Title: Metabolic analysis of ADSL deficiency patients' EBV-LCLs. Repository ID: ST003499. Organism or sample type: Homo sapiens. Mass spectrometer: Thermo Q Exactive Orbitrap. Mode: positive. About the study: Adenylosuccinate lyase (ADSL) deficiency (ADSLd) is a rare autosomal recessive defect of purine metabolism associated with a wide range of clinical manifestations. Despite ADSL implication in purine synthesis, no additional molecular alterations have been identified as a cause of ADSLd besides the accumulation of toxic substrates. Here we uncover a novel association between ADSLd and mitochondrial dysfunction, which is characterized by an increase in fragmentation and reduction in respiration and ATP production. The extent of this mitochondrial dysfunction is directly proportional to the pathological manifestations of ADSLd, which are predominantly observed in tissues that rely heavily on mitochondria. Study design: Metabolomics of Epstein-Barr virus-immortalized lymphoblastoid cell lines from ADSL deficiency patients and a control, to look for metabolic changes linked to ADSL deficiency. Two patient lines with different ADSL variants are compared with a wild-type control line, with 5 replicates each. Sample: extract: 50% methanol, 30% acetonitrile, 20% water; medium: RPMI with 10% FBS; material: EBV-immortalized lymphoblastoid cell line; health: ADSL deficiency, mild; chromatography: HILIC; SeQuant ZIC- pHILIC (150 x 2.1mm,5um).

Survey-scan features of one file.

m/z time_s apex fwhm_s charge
391.284 598 1.7e5 18 -
212.109 598 1.7e5 8 -
105.954 598 1.4e5 15 -
152.071 598 1.3e5 19 -
259.955 598 1.3e5 11 -
144.927 598 1.3e5 10 -
110.060 598 1.2e5 24 -
166.086 598 1.2e5 15 -
111.044 598 1.2e5 8 -
212.012 598 1.2e5 16 -
141.066 598 1.1e5 14 -
247.129 598 1.1e5 13 -
89.071 598 1.1e5 30 -
256.175 598 1.1e5 9 -
182.081 598 1.1e5 13 -
103.087 598 1.1e5 20 -
432.068 598 1.0e5 11 -
244.079 598 1.0e5 15 -
235.154 598 9.8e4 10 -
130.123 598 9.7e4 15 -
87.092 598 9.6e4 9 -
269.111 598 9.6e4 10 -
206.102 598 9.2e4 18 -
111.030 598 9.2e4 11 -
337.177 598 9.1e4 15 -
189.110 598 9.0e4 14 -
199.108 598 8.9e4 18 -
220.182 598 8.5e4 8 -
372.186 598 8.4e4 14 -
202.922 598 8.1e4 9 -
360.047 598 8.0e4 13 -
154.044 598 7.9e4 10 -
139.050 599 2.0e5 14 -
408.368 599 1.3e5 18 -
270.181 599 1.2e5 10 -
203.103 599 1.1e5 16 -
335.157 599 1.1e5 10 -
161.092 599 1.0e5 10 -
256.059 599 9.4e4 11 -
180.159 599 9.2e4 20 -
109.076 599 9.2e4 19 -
211.144 599 7.9e4 11 -
188.128 599 7.9e4 10 -
103.955 601 2.4e5 23 -
172.097 601 1.9e5 17 -
180.087 601 1.2e5 13 -
153.066 601 1.1e5 17 -
273.167 601 1.1e5 15 -
120.102 601 1.0e5 11 -
200.128 601 1.0e5 13 -
170.129 601 1.0e5 9 -
212.180 601 9.9e4 16 -
158.096 601 9.8e4 6 -
283.175 601 9.8e4 13 -
183.102 601 9.2e4 13 -
86.096 601 9.0e4 8 -
233.113 601 8.5e4 11 -
117.074 601 8.5e4 14 -
306.181 601 8.2e4 10 -
145.979 601 8.1e4 10 -
332.999 602 1.8e5 17 -
167.082 602 1.6e5 15 -
117.066 602 1.5e5 13 -
185.092 602 1.5e5 18 -
142.086 602 1.5e5 15 -
288.225 602 1.4e5 18 -
202.107 602 1.4e5 15 -
205.118 602 1.4e5 18 -
290.161 602 1.4e5 14 -
375.198 602 1.3e5 6 -
123.092 602 1.3e5 18 -
213.123 602 1.3e5 19 -
177.055 602 1.1e5 16 -
74.060 602 9.9e4 15 -
155.107 602 9.1e4 10 -
189.087 602 8.9e4 13 -
537.165 602 8.7e4 13 -
239.089 602 8.5e4 13 -
107.070 602 8.3e4 15 -
333.169 603 3.3e5 19 -
98.984 603 3.1e5 18 -
248.035 603 2.8e5 13 -
367.164 603 2.0e5 5 -
231.033 603 1.7e5 5 -
217.129 603 1.7e5 10 -
253.015 603 1.4e5 5 -
158.173 603 1.1e5 15 -
275.103 604 5.0e5 52 -
212.103 604 3.1e5 19 -
213.022 604 3.0e5 8 -
138.066 604 2.6e5 24 -
156.102 604 1.5e5 18 -
72.081 604 1.4e5 8 -
228.123 604 1.4e5 29 -
263.074 606 2.6e5 6 -
300.202 606 2.3e5 23 -
130.009 606 2.1e5 8 -
656.252 606 1.9e5 8 -
212.078 606 1.7e5 16 -
215.103 606 1.4e5 5 -
251.054 606 1.4e5 11 -
339.621 607 4.1e5 10 -
130.034 607 3.4e5 19 -
192.040 607 2.7e5 13 -
810.131 607 2.3e5 11 -
427.154 607 1.9e5 19 -
101.060 607 1.7e5 27 -
332.005 607 1.6e5 21 -
236.081 607 1.5e5 8 -
695.193 608 3.6e5 6 -
205.144 608 3.3e5 24 -
570.179 608 2.2e5 6 -
380.146 609 8.6e5 18 1
527.142 609 6.1e5 15 -
340.153 612 5.7e5 13 -
505.160 612 5.1e5 7 -
85.052 612 2.4e5 9 -
483.179 612 2.4e5 11 -
91.980 612 1.1e5 18 -
250.025 613 1.4e5 15 -
85.028 613 8.5e4 10 -
293.145 614 6.1e5 10 -
210.085 614 2.8e5 11 -
107.060 614 1.3e5 16 -
75.031 614 9.9e4 15 -
130.064 616 8.6e5 14 -
359.091 616 7.5e5 19 -
147.086 616 6.5e5 16 -
193.058 616 2.6e5 11 -
87.055 617 7.1e5 13 -
130.091 617 5.5e5 10 -
130.059 617 4.8e5 13 -
423.183 617 4.6e5 21 -
212.084 617 4.1e5 34 -
147.025 617 3.5e5 16 -
112.039 617 3.1e5 10 -
391.284 617 2.9e5 8 -
332.999 617 1.9e5 6 -
405.210 617 1.1e5 11 -
147.029 618 6.6e5 9 -
116.034 618 6.4e5 11 -
157.061 618 2.7e5 6 -
173.081 618 2.5e5 18 -
252.048 618 2.3e5 11 -
316.130 618 1.9e5 13 -
323.094 619 5.3e5 6 -
345.076 619 4.5e5 9 -
513.127 619 4.2e5 9 -
301.112 619 3.8e5 6 -
178.059 619 1.8e5 18 -
74.024 619 9.9e4 8 -
88.039 619 7.8e4 6 -
339.621 621 3.4e5 9 -
491.144 621 2.3e5 10 -
94.065 621 2.1e5 18 -
222.170 621 1.2e5 11 -
388.112 622 3.4e5 8 -
130.086 622 2.9e5 26 -
200.172 622 2.7e5 11 -
656.251 622 2.2e5 5 -
162.112 622 1.8e5 8 -
126.074 622 1.6e5 4 -
251.070 622 1.3e5 11 -
168.066 622 1.3e5 20 -
331.060 622 1.2e5 6 -
364.342 622 1.2e5 8 -
102.068 622 1.1e5 8 -
111.117 623 6.8e5 48 -
98.984 623 2.6e5 8 -
80.049 623 2.3e5 25 -
301.143 623 1.7e5 11 -
215.125 623 1.7e5 11 -
576.193 623 1.5e5 13 -
89.071 623 1.3e5 13 -
186.113 623 1.3e5 9 -
205.108 623 1.3e5 9 -
468.389 623 1.3e5 19 -
162.076 623 1.3e5 5 -
159.076 623 1.2e5 8 -
145.979 623 1.1e5 6 -
74.060 623 1.1e5 9 -
213.022 624 2.4e5 11 -
146.081 624 2.1e5 20 -
115.095 624 1.3e5 8 -
202.107 624 1.3e5 18 -
110.060 624 1.3e5 9 -
217.118 624 1.1e5 20 -
461.138 624 1.0e5 8 -
276.196 626 2.0e5 21 -
133.080 626 1.7e5 10 -
139.050 626 1.6e5 11 -
131.082 626 1.5e5 15 -
149.100 626 1.4e5 18 -
231.033 626 1.3e5 6 -
151.032 626 1.2e5 15 -
114.055 626 1.2e5 23 -
180.087 626 1.2e5 14 -
208.128 626 1.2e5 15 -
217.017 626 1.1e5 9 -
183.102 626 1.1e5 20 -
